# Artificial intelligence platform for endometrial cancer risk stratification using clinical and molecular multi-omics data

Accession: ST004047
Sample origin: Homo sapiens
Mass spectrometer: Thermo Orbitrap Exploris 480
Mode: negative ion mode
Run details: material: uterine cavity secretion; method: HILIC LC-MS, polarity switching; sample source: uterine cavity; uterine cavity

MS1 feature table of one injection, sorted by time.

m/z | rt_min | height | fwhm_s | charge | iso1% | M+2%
427.300 | 1.06 | 9.8e5 | 16 | - | - | -
371.272 | 1.06 | 6.7e5 | 7 | - | - | -
204.124 | 1.06 | 3.7e5 | 5 | - | - | -
125.036 | 1.07 | 1.1e6 | 15 | - | - | -
223.082 | 1.07 | 5.0e5 | 7 | - | - | -
223.028 | 1.07 | 3.7e5 | 9 | - | - | -
134.061 | 1.08 | 3.0e6 | 18 | - | - | -
399.184 | 1.08 | 6.0e5 | 23 | - | - | -
113.036 | 1.08 | 5.5e5 | 11 | - | - | -
247.059 | 1.08 | 3.7e5 | 6 | - | - | -
166.994 | 1.09 | 1.8e6 | 89 | - | - | -
163.061 | 1.09 | 1.3e6 | 6 | - | - | -
151.051 | 1.09 | 8.3e5 | 12 | - | - | -
137.005 | 1.09 | 4.8e5 | 4 | - | - | -
266.151 | 1.09 | 4.2e5 | 74 | - | - | -
120.975 | 1.09 | 2.7e5 | 21 | - | - | -
170.997 | 1.10 | 2.7e6 | 9 | - | - | -
92.051 | 1.10 | 2.4e6 | 23 | - | - | -
106.041 | 1.10 | 1.7e6 | 31 | - | - | -
148.040 | 1.10 | 1.5e6 | 50 | - | - | -
253.144 | 1.10 | 6.5e5 | 15 | - | - | -
468.317 | 1.10 | 5.7e5 | 13 | - | - | -
127.999 | 1.10 | 5.6e5 | 11 | - | - | -
272.023 | 1.10 | 4.1e5 | 23 | - | - | -
100.988 | 1.10 | 3.0e5 | 3 | - | - | -
857.518 | 1.11 | 4.1e5 | 7 | - | - | -
218.031 | 1.11 | 3.5e5 | 9 | - | - | -
71.014 | 1.13 | 2.5e6 | 2 | - | - | -
178.051 | 1.13 | 2.3e6 | 19 | - | - | -
136.000 | 1.13 | 6.3e5 | 6 | - | - | -
483.288 | 1.13 | 5.2e5 | 11 | - | - | -
194.049 | 1.13 | 5.0e5 | 19 | - | - | -
82.961 | 1.13 | 4.9e5 | 12 | - | - | -
81.953 | 1.13 | 4.3e5 | 18 | - | - | -
147.030 | 1.13 | 4.2e5 | 15 | - | - | -
315.063 | 1.13 | 2.9e5 | 9 | - | - | -
117.929 | 1.14 | 3.1e6 | 15 | 1 | 9 | -
467.314 | 1.14 | 1.8e6 | 16 | - | - | -
112.040 | 1.14 | 6.9e5 | 28 | - | - | -
327.044 | 1.14 | 6.1e5 | 9 | - | - | -
164.015 | 1.14 | 5.7e5 | 13 | - | - | -
301.046 | 1.14 | 5.1e5 | 5 | - | - | -
206.013 | 1.14 | 4.3e5 | 20 | - | - | -
302.936 | 1.14 | 3.5e5 | 11 | - | - | -
220.977 | 1.14 | 3.4e5 | 5 | - | - | -
205.035 | 1.14 | 3.2e5 | 10 | - | - | -
180.034 | 1.14 | 3.2e5 | 19 | - | - | -
83.014 | 1.15 | 2.3e6 | 3 | - | - | -
244.932 | 1.15 | 1.3e6 | 16 | - | - | -
297.028 | 1.15 | 1.0e6 | 9 | - | - | -
201.957 | 1.15 | 9.5e5 | 23 | - | - | -
393.301 | 1.15 | 3.8e5 | 26 | - | - | -
110.025 | 1.15 | 3.5e5 | 48 | - | - | -
216.985 | 1.16 | 1.8e6 | 13 | - | - | -
365.000 | 1.16 | 9.9e5 | 10 | - | - | -
102.028 | 1.16 | 9.7e5 | 13 | - | - | -
99.926 | 1.16 | 8.9e5 | 50 | - | - | -
495.406 | 1.16 | 8.5e5 | 41 | 1 | 48 | -
247.996 | 1.16 | 8.3e5 | 14 | - | - | -
137.007 | 1.16 | 7.9e5 | 7 | - | - | -
164.018 | 1.16 | 6.6e5 | 11 | - | - | -
350.042 | 1.16 | 4.0e5 | 6 | - | - | -
270.207 | 1.16 | 3.4e5 | 3 | - | - | -
287.032 | 1.16 | 2.9e5 | 8 | - | - | -
119.035 | 1.17 | 1.3e6 | 10 | - | - | -
209.155 | 1.17 | 1.2e6 | 16 | - | - | -
245.021 | 1.17 | 9.1e5 | 13 | - | - | -
118.927 | 1.17 | 7.3e5 | 45 | - | - | -
163.029 | 1.17 | 7.2e5 | 6 | - | - | -
202.018 | 1.17 | 6.3e5 | 24 | - | - | -
270.226 | 1.17 | 6.3e5 | 11 | - | - | -
160.991 | 1.17 | 4.8e5 | 9 | - | - | -
786.507 | 1.17 | 3.1e5 | 8 | - | - | -
193.023 | 1.17 | 2.9e5 | 9 | - | - | -
351.021 | 1.18 | 4.2e5 | 9 | - | - | -
322.015 | 1.18 | 2.8e5 | 5 | - | - | -
134.895 | 1.18 | 2.7e5 | 4 | - | - | -
73.029 | 1.19 | 2.5e6 | 89 | - | - | -
83.014 | 1.19 | 2.0e6 | 7 | - | - | -
375.275 | 1.19 | 1.4e6 | 7 | - | - | -
179.056 | 1.19 | 4.8e5 | 12 | - | - | -
245.029 | 1.19 | 4.4e5 | 8 | - | - | -
351.063 | 1.19 | 3.6e5 | 9 | - | - | -
95.976 | 1.19 | 3.0e5 | 20 | - | - | -
156.103 | 1.20 | 1.0e6 | 25 | - | - | -
229.144 | 1.20 | 6.9e5 | 13 | - | - | -
229.003 | 1.20 | 6.5e5 | 9 | - | - | -
136.000 | 1.20 | 6.3e5 | 11 | - | - | -
153.982 | 1.20 | 4.6e5 | 29 | - | - | -
145.041 | 1.20 | 2.8e5 | 13 | - | - | -
126.929 | 1.21 | 3.7e5 | 25 | - | - | -
166.018 | 1.21 | 2.8e5 | 7 | - | - | -
817.578 | 1.21 | 2.7e5 | 6 | - | - | -
307.037 | 1.22 | 4.2e5 | 9 | - | - | -
113.024 | 1.24 | 1.9e6 | 9 | - | - | -
425.364 | 1.24 | 1.2e6 | 25 | - | - | -
218.049 | 1.24 | 5.0e5 | 27 | - | - | -
555.273 | 1.24 | 4.1e5 | 8 | - | - | -
257.078 | 1.24 | 3.8e5 | 13 | - | - | -
281.240 | 1.24 | 2.8e5 | 7 | - | - | -
95.025 | 1.25 | 3.3e6 | 80 | - | - | -
78.919 | 1.25 | 3.1e6 | 27 | - | - | -
280.051 | 1.25 | 1.7e6 | 21 | - | - | -
409.272 | 1.25 | 9.1e5 | 18 | - | - | -
301.042 | 1.25 | 6.4e5 | 9 | - | - | -
115.015 | 1.25 | 4.9e5 | 11 | - | - | -
444.320 | 1.25 | 3.8e5 | 7 | - | - | -
302.035 | 1.25 | 3.7e5 | 15 | - | - | -
211.061 | 1.25 | 2.9e5 | 3 | - | - | -
256.997 | 1.25 | 2.8e5 | 16 | - | - | -
265.048 | 1.25 | 2.7e5 | 9 | - | - | -
231.064 | 1.26 | 4.1e5 | 15 | - | - | -
255.039 | 1.26 | 3.8e5 | 9 | - | - | -
150.056 | 1.26 | 2.8e5 | 6 | - | - | -
109.041 | 1.27 | 3.0e6 | 75 | - | - | -
190.885 | 1.27 | 1.4e6 | 82 | - | - | -
136.015 | 1.27 | 6.7e5 | 10 | - | - | -
174.060 | 1.27 | 2.9e5 | 14 | - | - | -
117.929 | 1.28 | 2.5e6 | 38 | - | - | -
85.029 | 1.28 | 1.6e6 | 7 | - | - | -
145.051 | 1.28 | 3.2e5 | 11 | - | - | -
595.435 | 1.29 | 5.9e5 | 26 | 1 | 41 | -
81.046 | 1.29 | 4.2e5 | 21 | - | - | -
426.367 | 1.29 | 3.6e5 | 19 | - | - | -
275.030 | 1.29 | 3.6e5 | 22 | - | - | -
289.011 | 1.31 | 6.5e5 | 9 | - | - | -
103.004 | 1.32 | 3.5e6 | 3 | - | - | -
345.265 | 1.32 | 2.8e5 | 14 | - | - | -
126.996 | 1.32 | 2.7e5 | 13 | - | - | -
415.004 | 1.33 | 2.6e5 | 5 | - | - | -
208.029 | 1.34 | 2.1e6 | 19 | - | - | -
185.000 | 1.34 | 1.7e6 | 9 | - | - | -
227.129 | 1.34 | 4.2e5 | 27 | - | - | -
193.029 | 1.35 | 3.2e5 | 12 | - | - | -
343.086 | 1.36 | 6.8e5 | 23 | - | - | -
894.583 | 1.36 | 3.9e5 | 6 | - | - | -
354.989 | 1.36 | 3.4e5 | 6 | - | - | -
157.012 | 1.37 | 7.9e5 | 7 | - | - | -
228.996 | 1.37 | 6.0e5 | 7 | - | - | -
273.043 | 1.37 | 3.2e5 | 11 | - | - | -
295.016 | 1.38 | 4.6e5 | 7 | - | - | -
211.036 | 1.41 | 7.7e5 | 18 | - | - | -
201.017 | 1.41 | 4.4e5 | 9 | - | - | -
130.999 | 1.41 | 4.0e5 | 22 | - | - | -
76.012 | 1.41 | 4.0e5 | 14 | - | - | -
130.023 | 1.41 | 3.6e5 | 12 | - | - | -
175.037 | 1.41 | 3.4e5 | 8 | - | - | -
389.049 | 1.43 | 1.9e6 | 7 | - | - | -
435.348 | 1.43 | 8.2e5 | 13 | - | - | -
323.019 | 1.43 | 5.3e5 | 20 | - | - | -
309.023 | 1.43 | 4.4e5 | 7 | - | - | -
509.288 | 1.43 | 3.4e5 | 9 | - | - | -
220.986 | 1.43 | 3.2e5 | 7 | - | - | -
205.012 | 1.44 | 9.6e5 | 8 | - | - | -
617.476 | 1.44 | 7.9e5 | 16 | 1 | 45 | -
453.359 | 1.44 | 4.6e5 | 18 | - | - | -
848.580 | 1.44 | 4.6e5 | 11 | - | - | -
590.451 | 1.44 | 3.8e5 | 7 | - | - | -
459.348 | 1.44 | 3.5e5 | 17 | - | - | -
884.567 | 1.44 | 2.7e5 | 9 | - | - | -
100.934 | 1.45 | 4.0e6 | 83 | - | - | -
121.972 | 1.45 | 1.6e6 | 64 | - | - | -
136.040 | 1.45 | 1.5e6 | 11 | - | - | -
120.020 | 1.45 | 1.3e6 | 60 | - | - | -
315.254 | 1.45 | 1.2e6 | 13 | - | - | -
132.049 | 1.45 | 1.1e6 | 27 | - | - | -
936.595 | 1.45 | 8.3e5 | 13 | - | - | -
166.051 | 1.45 | 7.1e5 | 29 | - | - | -
327.049 | 1.45 | 6.8e5 | 9 | - | - | -
184.000 | 1.45 | 6.3e5 | 6 | - | - | -
487.342 | 1.45 | 5.7e5 | 28 | - | - | -
389.270 | 1.45 | 5.4e5 | 19 | - | - | -
198.041 | 1.45 | 5.0e5 | 16 | - | - | -
236.096 | 1.45 | 4.8e5 | 75 | - | - | -
451.343 | 1.45 | 4.7e5 | 25 | - | - | -
172.106 | 1.45 | 4.7e5 | 12 | - | - | -
96.009 | 1.45 | 4.5e5 | 58 | - | - | -
421.226 | 1.45 | 4.2e5 | 26 | - | - | -
857.517 | 1.45 | 3.4e5 | 13 | - | - | -
147.030 | 1.45 | 3.3e5 | 7 | - | - | -
191.020 | 1.46 | 3.3e6 | 25 | - | - | -
498.289 | 1.46 | 2.8e6 | 10 | 1 | 29 | -
115.921 | 1.46 | 2.4e6 | 76 | - | - | -
537.416 | 1.46 | 1.7e6 | 24 | - | - | -
577.484 | 1.46 | 1.6e6 | 22 | 1 | 46 | -
130.944 | 1.46 | 1.2e6 | 49 | - | - | -
186.077 | 1.46 | 1.2e6 | 15 | - | - | -
203.033 | 1.46 | 1.1e6 | 36 | - | - | -
265.033 | 1.46 | 1.0e6 | 8 | - | - | -
135.045 | 1.46 | 7.5e5 | 18 | - | - | -
868.565 | 1.46 | 6.1e5 | 6 | 1 | 61 | -
876.612 | 1.46 | 5.6e5 | 10 | - | - | -
244.138 | 1.46 | 5.5e5 | 8 | - | - | -
550.456 | 1.46 | 5.3e5 | 9 | - | - | -
140.010 | 1.46 | 5.3e5 | 7 | - | - | -
565.447 | 1.46 | 4.9e5 | 20 | - | - | -
934.580 | 1.46 | 4.9e5 | 10 | - | - | -
157.051 | 1.46 | 3.9e5 | 4 | - | - | -
97.029 | 1.46 | 3.1e5 | 7 | - | - | -
165.982 | 1.46 | 2.9e5 | 28 | - | - | -
83.014 | 1.47 | 3.5e6 | 10 | - | - | -
419.302 | 1.47 | 1.2e6 | 7 | - | - | -
107.050 | 1.47 | 1.0e6 | 27 | - | - | -
439.343 | 1.47 | 9.4e5 | 29 | 1 | 36 | -
241.083 | 1.47 | 8.6e5 | 19 | - | - | -
112.999 | 1.47 | 6.9e5 | 18 | - | - | -
222.016 | 1.47 | 6.6e5 | 44 | - | - | -
151.040 | 1.47 | 4.8e5 | 18 | - | - | -
157.123 | 1.47 | 4.3e5 | 12 | - | - | -
541.388 | 1.47 | 4.3e5 | 15 | - | - | -
335.223 | 1.47 | 3.5e5 | 13 | - | - | -
284.114 | 1.47 | 3.5e5 | 11 | - | - | -
363.253 | 1.47 | 3.5e5 | 9 | - | - | -
234.044 | 1.47 | 3.5e5 | 23 | - | - | -
337.215 | 1.47 | 3.4e5 | 22 | - | - | -
507.272 | 1.47 | 3.0e5 | 7 | - | - | -
147.045 | 1.48 | 4.0e6 | 22 | - | - | -
171.103 | 1.48 | 3.9e6 | 11 | - | - | -
253.121 | 1.48 | 3.4e6 | 9 | 1 | 13 | -
772.529 | 1.48 | 2.9e6 | 9 | 1 | 44 | -
187.134 | 1.48 | 2.6e6 | 11 | - | - | -
591.463 | 1.48 | 2.4e6 | 43 | - | - | -
489.358 | 1.48 | 2.1e6 | 18 | 1 | 30 | -
280.622 | 1.48 | 1.8e6 | 38 | 2 | 32 | -
545.421 | 1.48 | 1.2e6 | 18 | - | - | -
545.204 | 1.48 | 1.2e6 | 16 | - | - | -
297.153 | 1.48 | 1.0e6 | 87 | - | - | -
461.327 | 1.48 | 9.0e5 | 37 | - | - | -
134.895 | 1.48 | 8.6e5 | 11 | - | - | -
520.409 | 1.48 | 8.5e5 | 26 | - | - | -
466.362 | 1.48 | 8.0e5 | 36 | - | - | -
776.560 | 1.48 | 8.0e5 | 17 | - | - | -
172.958 | 1.48 | 7.8e5 | 11 | - | - | -
286.222 | 1.48 | 7.8e5 | 7 | - | - | -
474.263 | 1.48 | 6.8e5 | 57 | - | - | -
328.185 | 1.48 | 6.0e5 | 18 | - | - | -
81.035 | 1.48 | 5.9e5 | 10 | - | - | -
255.226 | 1.48 | 5.8e5 | 8 | - | - | -
523.436 | 1.48 | 5.1e5 | 18 | - | - | -
937.599 | 1.48 | 5.0e5 | 14 | - | - | -
559.398 | 1.48 | 4.3e5 | 9 | - | - | -
407.316 | 1.48 | 4.1e5 | 12 | - | - | -
427.284 | 1.48 | 3.6e5 | 12 | - | - | -
878.626 | 1.48 | 3.5e5 | 6 | - | - | -
802.576 | 1.48 | 3.5e5 | 5 | - | - | -
517.390 | 1.49 | 2.7e6 | 35 | - | - | -
179.035 | 1.49 | 2.7e6 | 22 | - | - | -
166.059 | 1.49 | 2.6e6 | 18 | - | - | -
750.545 | 1.49 | 2.6e6 | 12 | 1 | 43 | -
309.171 | 1.49 | 2.4e6 | 56 | 1 | 20 | -
329.234 | 1.49 | 2.4e6 | 35 | 1 | 25 | -
824.581 | 1.49 | 2.3e6 | 10 | 1 | 47 | -
774.544 | 1.49 | 1.7e6 | 11 | 1 | 46 | -
893.611 | 1.49 | 1.4e6 | 10 | - | - | -
236.105 | 1.49 | 1.4e6 | 20 | - | - | -
157.087 | 1.49 | 1.2e6 | 25 | - | - | -
296.236 | 1.49 | 1.1e6 | 7 | - | - | -
144.045 | 1.49 | 1.1e6 | 56 | - | - | -
538.420 | 1.49 | 6.7e5 | 22 | - | - | -
433.333 | 1.49 | 6.6e5 | 20 | - | - | -
166.014 | 1.49 | 6.6e5 | 14 | - | - | -
449.328 | 1.49 | 6.6e5 | 16 | - | - | -
888.575 | 1.49 | 6.4e5 | 12 | - | - | -
513.357 | 1.49 | 6.3e5 | 13 | - | - | -
187.098 | 1.49 | 6.1e5 | 18 | - | - | -
579.499 | 1.49 | 5.4e5 | 17 | - | - | -
183.103 | 1.49 | 5.3e5 | 22 | - | - | -
307.228 | 1.49 | 5.2e5 | 10 | - | - | -
150.064 | 1.49 | 5.2e5 | 25 | - | - | -
485.325 | 1.49 | 5.0e5 | 20 | - | - | -
217.098 | 1.49 | 4.7e5 | 30 | - | - | -
543.404 | 1.49 | 4.6e5 | 17 | - | - | -
189.031 | 1.49 | 4.4e5 | 29 | - | - | -
248.080 | 1.49 | 4.2e5 | 32 | - | - | -
199.134 | 1.49 | 4.2e5 | 13 | - | - | -
507.369 | 1.49 | 3.9e5 | 6 | - | - | -
377.233 | 1.49 | 3.8e5 | 13 | - | - | -
548.440 | 1.49 | 3.8e5 | 10 | - | - | -
285.207 | 1.49 | 3.6e5 | 13 | - | - | -
129.092 | 1.49 | 2.8e5 | 5 | - | - | -
491.375 | 1.50 | 1.9e6 | 24 | - | - | -
445.296 | 1.50 | 1.9e6 | 15 | 1 | 30 | -
176.072 | 1.50 | 1.8e6 | 18 | - | - | -
145.087 | 1.50 | 1.5e6 | 15 | - | - | -
146.025 | 1.50 | 1.4e6 | 62 | - | - | -
818.568 | 1.50 | 1.2e6 | 11 | 1 | 53 | -
221.155 | 1.50 | 1.1e6 | 22 | - | - | -
172.992 | 1.50 | 7.6e5 | 13 | - | - | -
232.925 | 1.50 | 7.1e5 | 11 | - | - | -
175.051 | 1.50 | 6.1e5 | 20 | - | - | -
240.135 | 1.50 | 4.7e5 | 6 | - | - | -
169.087 | 1.50 | 3.9e5 | 15 | - | - | -
137.024 | 1.50 | 3.7e5 | 10 | - | - | -
294.180 | 1.50 | 3.6e5 | 24 | - | - | -
125.024 | 1.50 | 3.0e5 | 13 | - | - | -
132.082 | 1.51 | 3.8e6 | 16 | 1 | 11 | -
596.498 | 1.51 | 1.9e6 | 13 | 1 | 34 | -
203.083 | 1.51 | 1.6e6 | 18 | - | - | -
571.436 | 1.51 | 8.0e5 | 18 | - | - | -
120.979 | 1.51 | 7.9e5 | 70 | - | - | -
522.425 | 1.51 | 7.0e5 | 18 | - | - | -
103.040 | 1.51 | 6.7e5 | 15 | - | - | -
269.212 | 1.51 | 6.7e5 | 11 | - | - | -
180.016 | 1.51 | 5.4e5 | 20 | - | - | -
770.512 | 1.51 | 5.4e5 | 10 | - | - | -
561.414 | 1.51 | 5.3e5 | 17 | - | - | -
248.973 | 1.51 | 4.9e5 | 22 | - | - | -
154.947 | 1.51 | 4.8e5 | 12 | - | - | -
138.971 | 1.51 | 4.3e5 | 45 | - | - | -
851.600 | 1.51 | 4.2e5 | 20 | - | - | -
340.203 | 1.51 | 4.1e5 | 75 | - | - | -
100.004 | 1.51 | 3.9e5 | 32 | - | - | -
173.036 | 1.52 | 3.4e6 | 24 | 1 | 14 | -
892.608 | 1.52 | 2.6e6 | 10 | - | - | -
852.612 | 1.52 | 2.0e6 | 11 | 1 | 54 | 24
297.244 | 1.52 | 1.4e6 | 10 | - | - | -
287.222 | 1.52 | 1.3e6 | 14 | - | - | -
890.591 | 1.52 | 1.3e6 | 11 | 1 | 71 | -
270.207 | 1.52 | 9.1e5 | 10 | - | - | -
162.020 | 1.52 | 7.4e5 | 18 | - | - | -
913.601 | 1.52 | 7.3e5 | 11 | - | - | -
304.236 | 1.52 | 7.1e5 | 15 | - | - | -
295.227 | 1.52 | 6.5e5 | 12 | - | - | -
296.738 | 1.52 | 6.3e5 | 5 | - | - | -
417.301 | 1.52 | 5.7e5 | 29 | - | - | -
816.554 | 1.52 | 5.3e5 | 8 | - | - | -
277.217 | 1.52 | 4.8e5 | 16 | - | - | -
220.147 | 1.52 | 4.7e5 | 26 | - | - | -
111.031 | 1.52 | 4.4e5 | 25 | - | - | -
126.929 | 1.52 | 3.5e5 | 42 | - | - | -
154.037 | 1.52 | 2.9e5 | 6 | - | - | -
280.236 | 1.54 | 2.4e6 | 13 | - | - | -
519.406 | 1.54 | 2.3e6 | 26 | - | - | -
539.432 | 1.54 | 2.2e6 | 18 | 1 | 36 | -
170.036 | 1.54 | 1.7e6 | 70 | - | - | -
778.575 | 1.54 | 1.2e6 | 13 | 1 | 65 | -
138.031 | 1.54 | 9.3e5 | 52 | - | - | -
327.218 | 1.54 | 8.4e5 | 18 | - | - | -
327.233 | 1.54 | 8.1e5 | 15 | - | - | -
296.062 | 1.54 | 7.9e5 | 19 | - | - | -
239.017 | 1.54 | 7.8e5 | 13 | - | - | -
894.623 | 1.54 | 7.2e5 | 9 | - | - | -
133.014 | 1.54 | 6.8e5 | 26 | - | - | -
326.187 | 1.54 | 6.5e5 | 81 | - | - | -
171.139 | 1.54 | 5.9e5 | 11 | - | - | -
546.424 | 1.54 | 5.1e5 | 18 | - | - | -
361.237 | 1.54 | 5.0e5 | 15 | - | - | -
546.207 | 1.54 | 4.6e5 | 12 | - | - | -
138.056 | 1.54 | 4.4e5 | 16 | - | - | -
174.043 | 1.54 | 4.3e5 | 26 | - | - | -
239.129 | 1.54 | 3.5e5 | 7 | - | - | -
405.301 | 1.54 | 3.2e5 | 14 | - | - | -
71.014 | 1.55 | 2.3e6 | 52 | - | - | -
180.034 | 1.55 | 1.5e6 | 21 | - | - | -
269.249 | 1.55 | 6.4e5 | 15 | - | - | -
88.004 | 1.55 | 6.4e5 | 59 | - | - | -
309.184 | 1.55 | 6.2e5 | 23 | - | - | -
132.923 | 1.55 | 5.5e5 | 62 | - | - | -
149.024 | 1.55 | 4.4e5 | 19 | - | - | -
422.336 | 1.55 | 4.0e5 | 26 | - | - | -
777.563 | 1.55 | 3.7e5 | 15 | - | - | -
83.050 | 1.55 | 3.7e5 | 12 | - | - | -
135.031 | 1.55 | 3.5e5 | 40 | - | - | -
294.047 | 1.55 | 3.4e5 | 9 | - | - | -
188.072 | 1.56 | 2.7e6 | 13 | 1 | 17 | -
142.087 | 1.56 | 2.6e6 | 26 | - | - | -
201.113 | 1.56 | 1.8e6 | 21 | - | - | -
521.421 | 1.56 | 1.6e6 | 50 | - | - | -
910.580 | 1.56 | 1.2e6 | 13 | - | - | -
112.015 | 1.56 | 1.2e6 | 16 | - | - | -
337.238 | 1.56 | 1.1e6 | 31 | - | - | -
299.077 | 1.56 | 5.9e5 | 21 | - | - | -
158.939 | 1.56 | 5.5e5 | 46 | - | - | -
128.035 | 1.56 | 5.3e5 | 57 | - | - | -
257.239 | 1.56 | 4.6e5 | 8 | - | - | -
148.049 | 1.56 | 4.6e5 | 20 | - | - | -
127.040 | 1.56 | 4.3e5 | 13 | - | - | -
130.015 | 1.56 | 3.8e5 | 66 | - | - | -
264.158 | 1.56 | 3.7e5 | 7 | - | - | -
160.025 | 1.56 | 3.7e5 | 52 | - | - | -
594.368 | 1.56 | 3.3e5 | 4 | - | - | -
250.072 | 1.56 | 2.9e5 | 3 | - | - | -
948.594 | 1.56 | 2.9e5 | 6 | - | - | -
85.029 | 1.57 | 3.6e6 | 45 | - | - | -
119.050 | 1.57 | 1.7e6 | 18 | - | - | -
85.004 | 1.57 | 1.2e6 | 76 | - | - | -
124.972 | 1.57 | 1.2e6 | 65 | - | - | -
615.461 | 1.57 | 9.1e5 | 22 | 1 | 38 | -
399.268 | 1.57 | 9.1e5 | 19 | - | - | -
533.385 | 1.57 | 7.8e5 | 26 | - | - | -
850.597 | 1.57 | 7.5e5 | 19 | - | - | -
213.113 | 1.57 | 6.9e5 | 24 | - | - | -
254.623 | 1.57 | 6.6e5 | 13 | - | - | -
515.373 | 1.57 | 6.3e5 | 36 | - | - | -
312.172 | 1.57 | 6.0e5 | 81 | - | - | -
173.082 | 1.57 | 5.7e5 | 14 | - | - | -
101.934 | 1.57 | 5.4e5 | 57 | - | - | -
122.025 | 1.57 | 4.8e5 | 54 | - | - | -
90.028 | 1.57 | 4.6e5 | 22 | - | - | -
225.150 | 1.57 | 4.5e5 | 15 | - | - | -
